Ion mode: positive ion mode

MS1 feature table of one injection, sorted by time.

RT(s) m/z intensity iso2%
889 553.556 1.3e1 -
890 186.978 3.7e1 -
890 554.562 2.6e1 -
890 645.592 9.1e0 -
890 380.325 9.1e0 -
890 146.990 8.8e0 -
890 577.537 8.2e0 -
890 510.490 3.3e1 -
890 144.984 2.6e1 -
890 541.199 2.4e1 -
890 624.635 1.8e1 -
890 530.463 1.3e1 -
890 589.541 8.1e0 -
891 494.456 2.6e1 -
891 554.549 2.3e1 -
891 562.525 1.9e1 -
891 338.338 1.9e1 -
891 302.978 1.3e1 -
891 688.678 1.0e1 -
891 569.586 8.4e0 -
891 578.557 2.3e1 -
891 611.616 1.3e1 -
892 145.955 3.5e1 -
892 596.613 2.1e1 -
892 595.607 1.6e1 -
892 638.655 1.5e1 -
892 550.531 3.2e1 -
892 480.449 3.0e1 -
892 484.462 2.3e1 -
892 650.646 2.1e1 -
892 453.785 1.9e1 -
892 579.565 1.9e1 -
892 286.905 1.8e1 -
892 504.468 1.7e1 -
892 466.273 1.6e1 -
892 670.645 1.3e1 -
892 625.650 1.1e1 -
893 282.279 4.2e1 -
893 100.011 2.7e1 -
893 618.585 2.2e1 -
893 101.508 2.1e1 -
893 498.490 2.1e1 -
893 607.585 1.5e1 -
893 581.588 1.4e1 -
893 535.504 1.3e1 -
893 702.674 1.2e1 -
894 576.542 3.5e1 -
894 594.592 2.7e1 -
894 524.509 2.7e1 -
894 100.959 1.8e1 -
894 646.619 1.5e1 -
894 285.914 1.2e1 -
894 522.494 3.3e1 -
894 676.663 1.9e1 -
894 927.232 1.3e1 -
894 651.691 1.0e1 -
894 617.416 1.0e1 -
895 144.980 2.9e1 -
895 580.579 2.6e1 -
895 466.265 1.9e1 -
895 102.127 1.0e1 -
895 185.977 9.1e0 -
895 508.481 3.1e1 -
895 558.507 1.5e1 -
895 637.304 1.2e1 -
896 539.190 3.3e1 -
896 564.539 2.7e1 -
896 608.609 2.6e1 -
896 633.598 1.6e1 -
896 511.499 1.6e1 -
896 593.571 1.3e1 -
896 468.452 2.7e1 -
896 241.887 2.3e1 -
896 540.552 2.1e1 -
896 678.669 1.7e1 -
896 114.011 1.5e1 -
896 495.476 1.5e1 -
896 598.607 1.3e1 -
896 467.439 1.0e1 -
896 651.669 9.5e0 -
897 186.982 4.5e1 -
897 616.574 2.3e1 -
897 660.629 1.9e1 -
897 668.618 1.1e1 -
897 519.461 9.1e0 -
897 538.526 3.4e1 -
898 628.568 1.4e1 -
898 271.096 9.1e0 -
898 113.515 8.1e0 -
898 580.571 4.1e1 -
898 532.480 3.1e1 -
898 311.252 2.8e1 -
898 506.253 1.7e1 -
898 672.635 1.2e1 -
898 102.128 1.2e1 -
898 715.180 1.1e1 -
899 223.989 3.7e1 -
899 541.194 3.0e1 -
899 550.532 2.9e1 -
899 647.628 1.5e1 -
899 247.888 1.2e1 -
899 525.514 1.0e1 -
899 520.489 3.2e1 -
899 138.979 2.7e1 -
899 592.565 2.7e1 -
899 256.915 1.9e1 -
900 552.550 3.5e1 -
900 604.568 2.8e1 -
900 678.680 2.5e1 -
900 660.640 2.4e1 -
900 658.624 1.8e1 -
900 429.315 1.0e1 -
900 728.682 9.1e0 -
900 698.612 8.1e0 -
900 524.508 4.0e1 -
900 590.570 2.6e1 -
900 494.475 2.6e1 -
900 646.613 2.3e1 -
900 588.535 1.7e1 -
900 167.984 1.5e1 -
900 542.197 1.1e1 -
901 505.258 4.5e1 -
901 544.476 1.8e1 -
901 314.279 1.4e1 -
901 113.967 1.3e1 -
901 689.664 1.1e1 -
901 540.197 1.1e1 -
901 568.569 3.4e1 -
901 562.531 3.2e1 -
901 636.639 2.5e1 -
901 574.528 2.5e1 -
901 504.456 2.1e1 -
901 137.964 1.7e1 -
901 511.489 1.6e1 -
902 594.594 3.3e1 -
902 244.892 2.2e1 -
902 537.530 1.9e1 -
902 146.976 2.2e1 -
902 633.602 1.9e1 -
902 167.990 1.8e1 -
902 591.569 1.7e1 -
903 165.993 3.6e1 -
903 632.621 2.8e1 -
903 125.969 8.6e0 -
903 284.916 4.4e1 -
903 596.617 3.1e1 -
904 560.508 3.2e1 -
904 577.541 1.6e1 -
904 575.541 1.5e1 -
904 513.510 1.2e1 -
904 516.457 9.1e0 -
904 144.983 5.2e1 -
904 101.507 5.0e1 -
904 536.516 4.5e1 -
904 172.981 1.2e1 -
905 620.612 3.8e1 -
905 566.564 3.8e1 -
905 608.612 3.3e1 -
905 541.197 3.1e1 -
905 646.630 3.0e1 -
905 600.549 2.3e1 -
905 271.098 8.1e0 -
905 245.882 5.6e1 -
905 676.655 2.2e1 -
905 570.470 1.6e1 -
905 647.605 1.6e1 -
905 555.566 1.4e1 -
905 481.469 1.2e1 -
906 145.955 4.4e1 -
906 138.979 3.9e1 -
906 590.563 3.0e1 -
906 523.512 2.3e1 -
906 109.519 1.1e1 -
906 710.632 1.0e1 -
906 512.410 7.4e0 -
906 512.520 2.5e1 -
906 682.632 1.5e1 -
906 670.617 1.4e1 -
906 137.968 1.4e1 -
906 125.974 1.3e1 -
906 673.633 1.3e1 -
907 578.562 4.2e1 -
907 560.501 3.2e1 -
907 114.015 3.0e1 -
907 286.908 2.8e1 -
907 113.966 2.6e1 -
907 586.537 2.2e1 -
907 611.612 1.6e1 -
907 495.474 1.4e1 -
907 578.189 9.5e0 -
907 550.534 4.8e1 -
907 223.987 4.7e1 -
907 101.010 3.6e1 -
907 644.612 2.7e1 -
907 596.600 2.6e1 -
907 537.516 2.5e1 -
908 510.497 4.1e1 -
908 546.499 2.9e1 -
908 482.472 2.7e1 -
908 662.649 2.6e1 -
